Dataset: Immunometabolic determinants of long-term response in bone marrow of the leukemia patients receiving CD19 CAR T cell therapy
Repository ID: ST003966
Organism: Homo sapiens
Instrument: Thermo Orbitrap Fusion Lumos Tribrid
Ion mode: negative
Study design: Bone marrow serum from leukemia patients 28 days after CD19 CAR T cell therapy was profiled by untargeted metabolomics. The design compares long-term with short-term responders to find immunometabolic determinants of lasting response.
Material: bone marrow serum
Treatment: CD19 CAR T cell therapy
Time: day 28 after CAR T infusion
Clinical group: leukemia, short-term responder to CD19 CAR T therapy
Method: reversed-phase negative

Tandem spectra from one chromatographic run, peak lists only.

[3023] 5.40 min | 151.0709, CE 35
88.0665 <10000>
106.0770 <6211>
86.0508 <2917>
151.0700 <1043>
44.9978 <513>

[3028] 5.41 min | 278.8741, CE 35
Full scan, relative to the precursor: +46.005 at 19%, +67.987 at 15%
194.8884 <10000>
222.8833 <4851>
167.8117 <1155>
164.0603 <1073>
206.8874 <957>
46.0255 <895>
257.0348 <887>

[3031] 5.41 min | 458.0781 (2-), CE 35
134.0465 <10000>
458.0759 <7134>
150.0413 <5947>
211.0002 <1844>
78.9585 <1621>
111.0194 <1564>
96.9690 <1254>
336.0415 <1111>
133.0148 <1051>
323.0273 <1035>
135.0499 <583>
344.0390 <515>
198.9355 <491>
178.2979 <401>

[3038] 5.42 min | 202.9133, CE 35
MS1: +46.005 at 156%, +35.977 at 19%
75.0046 <10000>
44.9977 <9165>
163.1887 <6865>
72.0450 <6108>
93.9426 <5811>
74.0350 <5518>
77.0055 <5337>
54.9567 <5029>

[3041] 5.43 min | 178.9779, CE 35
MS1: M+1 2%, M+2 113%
44.9977 <10000>
90.9976 <3984>
134.9873 <2417>
47.0078 <1888>
92.9952 <409>

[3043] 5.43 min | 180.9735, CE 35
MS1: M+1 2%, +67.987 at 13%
44.9977 <10000>
92.9932 <4646>
92.9194 <2986>
49.0035 <2810>
136.9829 <2112>
90.9038 <681>
112.9850 <551>
68.9954 <445>

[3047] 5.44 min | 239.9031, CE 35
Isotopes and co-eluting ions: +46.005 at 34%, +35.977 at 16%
178.3002 <10000>
178.2932 <9062>
50.7278 <8389>
83.7273 <7422>
60.2463 <7183>
54.8088 <6812>
201.5527 <6621>
92.1803 <6294>
175.3399 <6206>
124.1071 <6187>
60.7414 <5869>
83.1357 <5845>
59.4678 <5767>
166.6880 <5718>

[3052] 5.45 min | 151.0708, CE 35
88.0665 <10000>
106.0769 <7173>
86.0508 <4353>
151.0701 <1049>
44.9978 <838>

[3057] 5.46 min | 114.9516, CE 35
114.9510 <10000>
97.9307 <2683>
68.9953 <2433>
47.0019 <1486>
44.9977 <1381>
41.9982 <676>
51.0608 <458>
69.0924 <380>

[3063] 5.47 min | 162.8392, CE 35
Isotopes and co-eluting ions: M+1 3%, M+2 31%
118.9919 <10000>
162.8383 <8916>
44.9977 <5776>
118.9178 <5103>
134.9132 <2927>
92.9954 <2192>
119.0490 <2111>
145.8896 <1532>
84.9713 <1335>
65.9146 <1298>
104.0195 <1292>
41.0284 <1254>

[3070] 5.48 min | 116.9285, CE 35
99.9252 <10000>
116.9279 <5273>
73.0290 <1459>

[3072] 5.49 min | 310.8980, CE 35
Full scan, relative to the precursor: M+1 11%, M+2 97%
160.8413 <10000>

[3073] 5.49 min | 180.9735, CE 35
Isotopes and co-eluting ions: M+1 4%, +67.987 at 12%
44.9977 <10000>
92.9932 <5469>
92.9194 <3325>
49.0035 <2998>
136.9828 <2495>
90.9038 <787>
112.9850 <670>
68.9953 <604>

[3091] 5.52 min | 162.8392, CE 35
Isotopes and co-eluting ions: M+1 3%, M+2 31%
162.8383 <10000>
118.9919 <8052>
118.9177 <4529>
44.9977 <4097>
134.9132 <3667>
145.8900 <2180>
92.9953 <1671>
74.9536 <1487>
127.8360 <1417>
107.1350 <1383>
95.0386 <1335>
137.1316 <1326>
61.9586 <1220>
41.0027 <1119>

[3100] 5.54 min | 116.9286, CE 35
99.9252 <10000>
116.9279 <5283>
73.0290 <1259>

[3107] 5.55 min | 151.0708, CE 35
88.0665 <10000>
106.0769 <6138>
86.0508 <3506>
151.0701 <1127>
44.9978 <571>

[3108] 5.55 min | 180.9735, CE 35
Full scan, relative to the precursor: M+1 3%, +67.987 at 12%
44.9977 <10000>
92.9932 <4182>
92.9194 <3096>
49.0035 <2656>
136.9829 <1830>
90.9038 <831>
68.9953 <578>
112.9849 <578>

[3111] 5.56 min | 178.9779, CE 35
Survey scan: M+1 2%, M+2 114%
44.9977 <10000>
90.9975 <3665>
134.9872 <2078>
47.0078 <1882>
84.9904 <504>
92.9954 <449>

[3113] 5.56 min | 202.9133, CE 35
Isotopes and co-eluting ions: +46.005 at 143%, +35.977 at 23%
75.0048 <10000>
44.9978 <6216>
123.0448 <4741>
137.1208 <4573>
113.0095 <3896>
55.9898 <3799>

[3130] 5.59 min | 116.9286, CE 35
99.9252 <10000>
116.9278 <5869>
73.0290 <1571>

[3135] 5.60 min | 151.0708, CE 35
88.0664 <10000>
106.0769 <6836>
86.0508 <4148>
151.0699 <1108>
44.9978 <404>

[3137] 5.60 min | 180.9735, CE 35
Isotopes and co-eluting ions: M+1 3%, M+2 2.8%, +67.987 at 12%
44.9977 <10000>
92.9932 <4380>
49.0035 <3228>
92.9194 <2734>
136.9828 <1956>
90.9037 <565>
68.9953 <519>

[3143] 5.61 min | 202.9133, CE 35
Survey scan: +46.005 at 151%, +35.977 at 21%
44.9979 <10000>
75.0048 <8257>
137.1438 <5503>
73.0391 <5195>
68.0635 <5156>
48.0368 <4817>

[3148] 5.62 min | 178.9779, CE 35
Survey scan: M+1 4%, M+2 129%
44.9977 <10000>
90.9976 <4604>
47.0078 <2378>
134.9872 <2141>
92.9954 <542>

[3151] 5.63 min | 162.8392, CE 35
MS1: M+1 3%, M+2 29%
118.9918 <10000>
162.8385 <7651>
44.9977 <6714>
118.9178 <5938>
134.9131 <3298>
74.9535 <1652>
113.1410 <1538>
154.8864 <1516>
145.9187 <1421>
50.0777 <1404>

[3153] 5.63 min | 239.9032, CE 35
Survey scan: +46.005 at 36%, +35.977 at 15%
149.6147 <10000>
149.6246 <9976>
149.6342 <6357>
149.6055 <6016>
149.5974 <2942>
178.2937 <2673>
149.5882 <2578>
149.6512 <2478>
149.6421 <2378>
149.6592 <1997>
149.5789 <1796>
135.2375 <1615>
97.5113 <1523>
62.5091 <1467>

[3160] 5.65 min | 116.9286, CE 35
99.9252 <10000>
116.9278 <5791>
73.0290 <1328>

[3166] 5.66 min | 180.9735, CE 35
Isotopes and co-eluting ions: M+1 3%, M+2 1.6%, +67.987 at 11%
44.9977 <10000>
92.9932 <4502>
92.9194 <2700>
49.0035 <2581>
136.9828 <1591>
68.9953 <545>
90.9038 <518>
112.9852 <423>

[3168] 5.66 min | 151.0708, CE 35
88.0664 <10000>
106.0769 <5908>
86.0508 <3162>
151.0698 <743>

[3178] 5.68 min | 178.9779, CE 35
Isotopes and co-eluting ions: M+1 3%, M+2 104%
44.9977 <10000>
90.9975 <4285>
134.9872 <2554>
47.0078 <1930>

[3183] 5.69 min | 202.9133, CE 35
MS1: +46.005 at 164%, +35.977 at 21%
44.9978 <10000>
75.0048 <8276>
59.0135 <7026>
61.9181 <4773>
67.8906 <3933>
66.9656 <3796>
49.9992 <3772>
44.9393 <3591>

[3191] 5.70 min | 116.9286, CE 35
71.0498 <10000>
99.9252 <4170>
116.9279 <2273>
73.0290 <525>

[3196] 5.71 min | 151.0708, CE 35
88.0664 <10000>
106.0769 <8340>
86.0508 <4390>
151.0700 <806>
44.9978 <804>

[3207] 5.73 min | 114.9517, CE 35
114.9509 <10000>
68.9953 <4719>
97.9307 <4658>
44.9977 <2308>
47.0020 <2228>
71.0134 <1219>
41.9981 <1049>
41.0125 <640>
50.9752 <605>
40.9983 <599>
46.0553 <598>
56.0723 <594>

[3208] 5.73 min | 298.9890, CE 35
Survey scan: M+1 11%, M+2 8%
196.9925 <10000>
224.9873 <7080>
114.9510 <5151>
150.9872 <4648>
142.9457 <4458>
98.9561 <4346>
128.9665 <2169>
180.9981 <1589>
96.9407 <1567>
96.8945 <1295>
198.9881 <1201>
198.9352 <1193>
62.9781 <1161>
170.9406 <1157>

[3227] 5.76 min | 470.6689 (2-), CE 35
470.6674 <10000>
185.0559 <9185>
283.1398 <8188>
128.0346 <7637>
265.1294 <6167>
461.6624 <5713>
397.1828 <4724>
141.0663 <3320>
462.1627 <1986>
167.0454 <1765>
452.6572 <1599>
137.0713 <1370>
609.2263 <1138>
127.0507 <1062>

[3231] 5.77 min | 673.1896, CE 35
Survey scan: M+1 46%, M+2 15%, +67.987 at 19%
469.0983 <10000>
210.9829 <8569>
340.0405 <7329>
237.0139 <3645>
153.9618 <3464>
283.0190 <2722>
228.0136 <1921>
301.0298 <1820>
171.9722 <1187>
203.0815 <935>
265.0086 <775>
209.9752 <504>

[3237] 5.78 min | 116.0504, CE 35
116.0499 <10000>
99.9252 <9194>
41.9981 <3342>
74.0243 <1313>

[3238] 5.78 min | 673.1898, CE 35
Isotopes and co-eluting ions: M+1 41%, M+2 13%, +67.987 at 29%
470.1004 <10000>
210.9832 <6196>
237.0145 <4041>
277.2402 <3933>
604.2783 <3760>
275.3392 <3752>
127.0426 <3689>
153.9620 <3655>
206.1568 <3464>
254.7156 <3464>
383.1962 <3379>
665.9155 <3279>
443.1540 <3232>
161.1877 <3225>

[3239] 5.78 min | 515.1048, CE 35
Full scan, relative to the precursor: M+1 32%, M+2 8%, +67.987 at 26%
210.9829 <10000>
153.9616 <5269>
470.1008 <5127>
171.9722 <3577>
211.9833 <3293>
238.0157 <2668>
237.0147 <2510>
284.0209 <2363>
341.0425 <2157>
228.0133 <2108>
460.4252 <1730>
229.0164 <1669>
315.3427 <1624>
134.9009 <1564>

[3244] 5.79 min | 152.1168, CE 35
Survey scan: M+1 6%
152.1158 <10000>
64.9985 <3169>
122.8773 <2888>
84.9654 <2852>
73.9748 <2847>
120.9817 <2654>
109.0374 <2581>
124.1210 <2488>
71.0325 <2399>

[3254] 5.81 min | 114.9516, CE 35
114.9509 <10000>
68.9953 <4324>
97.9307 <4077>
47.0020 <2942>
44.9977 <2859>
41.9980 <2122>
71.0135 <816>
87.0656 <803>
54.0855 <662>

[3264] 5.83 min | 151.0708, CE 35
88.0665 <10000>
106.0770 <5703>
86.0508 <3799>
151.0706 <654>

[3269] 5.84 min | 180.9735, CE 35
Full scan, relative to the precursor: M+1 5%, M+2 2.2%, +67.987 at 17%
44.9977 <10000>
92.9932 <3445>
49.0035 <2340>
92.9194 <2150>
136.9828 <1946>
68.9953 <600>
112.9850 <559>
90.9038 <532>

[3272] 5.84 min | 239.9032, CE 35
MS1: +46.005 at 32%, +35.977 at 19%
149.9073 <10000>
178.2933 <9785>
74.2363 <9463>
221.3428 <9321>
145.1790 <9155>
106.1694 <9097>
45.3809 <8550>
90.7831 <8330>
90.8676 <8267>
66.3545 <8154>
46.0773 <7412>

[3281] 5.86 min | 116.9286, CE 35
99.9252 <10000>
116.9278 <5708>
71.0497 <1344>
73.0290 <1240>

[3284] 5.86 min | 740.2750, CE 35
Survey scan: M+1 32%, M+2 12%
128.0346 <10000>
185.0560 <3315>
215.0664 <2379>
653.2277 <1610>
517.1076 <1575>
154.0791 <1545>
275.1022 <1442>
265.0721 <1439>
501.3117 <1433>
445.2692 <1420>
284.2607 <1410>
98.1183 <1407>
163.0496 <1344>
112.0145 <1320>

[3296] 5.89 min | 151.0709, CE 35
88.0665 <10000>
106.0769 <5186>
86.0508 <3652>
151.0701 <670>

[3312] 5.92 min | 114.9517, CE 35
114.9510 <10000>
97.9308 <3301>
68.9953 <2993>
44.9977 <1688>
47.0020 <1659>
41.9982 <861>
105.0165 <536>
77.0651 <507>
43.0185 <464>
107.8786 <463>

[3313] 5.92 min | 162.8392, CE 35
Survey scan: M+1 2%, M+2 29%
118.9919 <10000>
162.8383 <6230>
44.9977 <4062>
118.9179 <3899>
92.9953 <2559>
134.9129 <2179>
60.0271 <1191>
145.8905 <1017>
91.0303 <950>
47.9643 <906>

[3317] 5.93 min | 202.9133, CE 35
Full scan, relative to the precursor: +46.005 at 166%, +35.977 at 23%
74.0243 <10000>
44.9978 <7402>
59.0135 <5459>
181.8096 <5039>
90.0809 <4497>
148.1261 <4478>
151.9257 <4275>
72.9174 <4170>

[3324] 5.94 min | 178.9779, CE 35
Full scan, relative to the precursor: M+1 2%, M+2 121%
44.9977 <10000>
90.9976 <4531>
134.9872 <2303>
47.0078 <2235>
92.9953 <427>

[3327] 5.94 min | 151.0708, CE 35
88.0665 <10000>
106.0770 <7324>
86.0509 <4814>
151.0701 <720>
44.9978 <679>

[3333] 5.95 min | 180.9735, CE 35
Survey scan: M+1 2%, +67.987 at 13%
44.9977 <10000>
92.9932 <4500>
92.9194 <2363>
49.0035 <2220>
136.9829 <1537>
90.9038 <638>
68.9953 <486>
112.9851 <410>

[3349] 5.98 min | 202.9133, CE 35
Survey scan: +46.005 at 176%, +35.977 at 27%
75.0048 <10000>
87.0082 <9873>
74.0244 <7051>
129.8729 <6484>
44.9977 <6328>
149.0850 <5869>
116.0501 <5605>
156.9479 <5596>
42.9856 <5396>
144.9913 <5386>

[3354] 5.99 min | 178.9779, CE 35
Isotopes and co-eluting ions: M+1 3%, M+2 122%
44.9977 <10000>
90.9976 <4019>
47.0078 <2256>
134.9873 <2072>
92.9953 <767>
84.9902 <493>
90.9243 <486>
94.9925 <483>
68.9954 <412>

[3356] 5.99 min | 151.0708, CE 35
88.0665 <10000>
106.0770 <6250>
86.0508 <4077>
151.0699 <953>
44.9978 <638>

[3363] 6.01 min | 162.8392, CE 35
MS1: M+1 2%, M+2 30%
118.9920 <10000>
44.9977 <5962>
162.8383 <5200>
92.9951 <3816>
118.9180 <3711>
134.9129 <2495>
117.0550 <1627>
152.9743 <1225>

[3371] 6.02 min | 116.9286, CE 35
99.9252 <10000>
116.9279 <5879>
73.0290 <1102>
71.0498 <674>

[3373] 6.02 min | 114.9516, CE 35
114.9510 <10000>
97.9307 <4260>
68.9953 <3726>
47.0019 <2271>
44.9977 <2104>
41.9981 <1048>
66.9986 <764>
71.0134 <729>
41.9236 <591>
46.0674 <591>

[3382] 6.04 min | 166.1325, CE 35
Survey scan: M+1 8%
124.1212 <10000>
166.1315 <959>
122.1419 <726>
41.0029 <439>

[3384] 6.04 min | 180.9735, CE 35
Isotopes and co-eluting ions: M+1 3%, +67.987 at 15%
44.9977 <10000>
92.9932 <3618>
49.0035 <2288>
92.9194 <2277>
136.9829 <1793>
112.9851 <665>
68.9953 <620>
90.9037 <496>

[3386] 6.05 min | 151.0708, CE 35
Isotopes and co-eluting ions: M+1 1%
88.0665 <10000>
106.0769 <6050>
86.0508 <3682>
151.0701 <1113>
44.9978 <499>

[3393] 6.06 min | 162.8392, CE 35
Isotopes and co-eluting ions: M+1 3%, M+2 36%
118.9919 <10000>
162.8382 <4590>
44.9977 <4419>
118.9179 <3125>
92.9953 <2311>
134.9134 <1920>
119.0497 <1403>
41.0140 <874>
42.0491 <814>

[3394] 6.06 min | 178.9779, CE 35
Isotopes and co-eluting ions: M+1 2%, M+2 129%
44.9977 <10000>
90.9976 <4102>
134.9872 <2673>
47.0078 <2261>
92.9952 <1121>
84.9901 <873>

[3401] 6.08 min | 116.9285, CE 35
99.9252 <10000>
116.9279 <5864>
73.0290 <1025>
71.0498 <535>

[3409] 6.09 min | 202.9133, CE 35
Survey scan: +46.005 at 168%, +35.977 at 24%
149.6231 <10000>
149.6132 <8408>
149.6326 <6636>
149.6040 <4468>
149.6415 <3391>
149.6499 <1970>
149.5953 <1790>
178.2997 <1781>
44.9978 <1749>
149.5782 <1727>
149.6590 <1649>
184.1842 <1569>
149.5868 <1489>
178.2927 <1459>

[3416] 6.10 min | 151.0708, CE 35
88.0665 <10000>
106.0770 <7368>
86.0508 <4219>
151.0702 <1014>
44.9978 <592>

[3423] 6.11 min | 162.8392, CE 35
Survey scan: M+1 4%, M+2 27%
118.9919 <10000>
162.8382 <5859>
44.9977 <4536>
118.9178 <3718>
92.9951 <2900>
134.9132 <2637>
119.0496 <1820>

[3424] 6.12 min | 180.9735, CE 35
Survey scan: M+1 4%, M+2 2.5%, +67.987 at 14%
44.9977 <10000>
92.9932 <4353>
49.0035 <2322>
92.9194 <2300>
136.9829 <1868>
112.9850 <697>
68.9953 <623>
90.9038 <579>

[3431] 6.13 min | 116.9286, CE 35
99.9252 <10000>
116.9278 <6069>
73.0290 <1003>
71.0498 <564>

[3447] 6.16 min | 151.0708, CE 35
88.0665 <10000>
106.0769 <5762>
86.0508 <3469>
151.0699 <1257>
44.9977 <587>

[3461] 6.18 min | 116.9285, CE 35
99.9252 <10000>
116.9279 <6343>
73.0290 <967>
71.0498 <433>

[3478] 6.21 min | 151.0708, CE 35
88.0665 <10000>
106.0770 <6333>
86.0509 <3657>
151.0700 <1124>

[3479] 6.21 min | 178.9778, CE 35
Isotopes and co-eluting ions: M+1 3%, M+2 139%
44.9977 <10000>
90.9976 <4299>
134.9872 <2590>
47.0078 <2032>
92.9952 <1174>
68.9954 <696>
84.9902 <672>

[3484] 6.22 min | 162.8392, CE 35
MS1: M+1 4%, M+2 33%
118.9919 <10000>
162.8383 <5938>
44.9978 <4385>
92.9951 <4036>
118.9177 <3950>
66.9985 <1525>
134.9134 <1405>
94.9245 <1237>
119.0496 <1125>
43.0284 <980>
41.0029 <906>
41.0260 <861>

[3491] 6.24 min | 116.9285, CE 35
99.9252 <10000>
116.9279 <5435>
73.0290 <985>
71.0497 <424>

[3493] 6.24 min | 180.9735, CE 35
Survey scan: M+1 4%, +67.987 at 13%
44.9977 <10000>
92.9932 <3572>
49.0035 <2534>
92.9194 <1880>
136.9829 <1638>
68.9954 <588>
90.9038 <565>
112.9850 <432>

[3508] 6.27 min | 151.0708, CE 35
88.0665 <10000>
106.0770 <7080>
86.0508 <4534>
151.0700 <841>
44.9979 <720>

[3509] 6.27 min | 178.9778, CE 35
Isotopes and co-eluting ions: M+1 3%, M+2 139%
44.9977 <10000>
90.9976 <4050>
134.9872 <2976>
47.0078 <2272>
92.9952 <1310>
68.9952 <967>
84.9903 <649>

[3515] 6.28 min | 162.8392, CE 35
118.9919 <10000>
44.9977 <4895>
92.9952 <4592>
162.8384 <4338>
118.9180 <2598>
68.9954 <1666>
41.0029 <1113>
150.0791 <1042>
54.9213 <961>
46.9299 <928>

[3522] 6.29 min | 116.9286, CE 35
99.9252 <10000>
116.9279 <6143>
73.0290 <963>
71.0498 <410>

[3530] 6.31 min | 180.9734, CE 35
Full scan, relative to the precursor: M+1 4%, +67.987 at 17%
44.9977 <10000>
92.9933 <4075>
49.0035 <2842>
92.9194 <2469>
136.9828 <1947>
68.9953 <699>
112.9849 <571>
90.9038 <511>

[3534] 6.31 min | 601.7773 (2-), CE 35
601.7747 <10000>
184.0722 <2524>
592.7697 <2292>
166.0618 <1768>
202.0828 <916>
491.2245 <723>
593.2707 <565>
554.2672 <469>
983.4539 <427>
241.0936 <361>
131.0822 <344>
173.1040 <336>
500.2304 <270>
96.0088 <258>

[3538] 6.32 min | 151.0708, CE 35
88.0665 <10000>
106.0770 <8589>
86.0508 <5005>
151.0700 <1246>
44.9978 <1002>

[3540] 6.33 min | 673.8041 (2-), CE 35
673.8012 <10000>
184.0722 <1576>
664.7966 <1542>
665.2979 <725>
346.1358 <506>
241.0936 <448>
166.0618 <423>
298.1149 <408>
554.2671 <383>
983.4546 <374>
128.0349 <264>
131.0822 <257>
491.2248 <250>
167.0458 <249>

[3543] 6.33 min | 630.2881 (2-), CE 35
630.2852 <10000>
621.2802 <1876>
241.0936 <1722>
127.0509 <911>
184.0722 <696>
259.1040 <516>
113.0353 <494>
554.2672 <454>
621.7812 <443>
167.0457 <442>
983.4541 <440>
491.2248 <358>
131.0822 <300>
173.1039 <297>

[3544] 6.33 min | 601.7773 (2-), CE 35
184.0719 <10000>
593.2719 <9024>
166.0614 <6825>
202.0824 <3691>
593.7724 <3601>
178.3010 <2994>
491.7256 <2727>
178.2909 <2349>
185.0753 <1946>
131.0817 <1717>
984.4598 <1403>
173.1034 <1365>
241.0932 <1297>
167.0648 <1243>

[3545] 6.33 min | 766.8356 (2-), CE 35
766.8333 <10000>
757.8286 <3899>
758.3301 <3220>
184.0722 <1379>
241.0937 <778>
704.7917 <768>
983.4562 <675>
749.3250 <657>
705.2926 <655>
554.2678 <644>
748.8226 <612>
695.7861 <467>
696.2871 <415>
713.7969 <390>

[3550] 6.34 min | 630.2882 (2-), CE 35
621.7820 <10000>
241.0936 <7489>
622.2836 <4682>
127.0508 <4022>
184.0722 <2775>
259.1038 <2316>
113.0352 <2241>
631.7897 <2241>
167.0457 <2071>
178.2985 <1622>
984.4590 <1574>
491.7262 <1545>
173.1039 <1420>
242.0967 <1390>

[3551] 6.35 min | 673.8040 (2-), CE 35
184.0718 <10000>
665.2982 <9273>
665.7992 <6000>
675.3050 <5008>
241.0930 <2740>
149.6241 <2452>
166.0613 <2386>
346.1355 <2240>
298.1149 <2223>
149.6139 <2217>
555.2707 <1725>
984.4602 <1690>
127.0507 <1659>
131.0818 <1628>
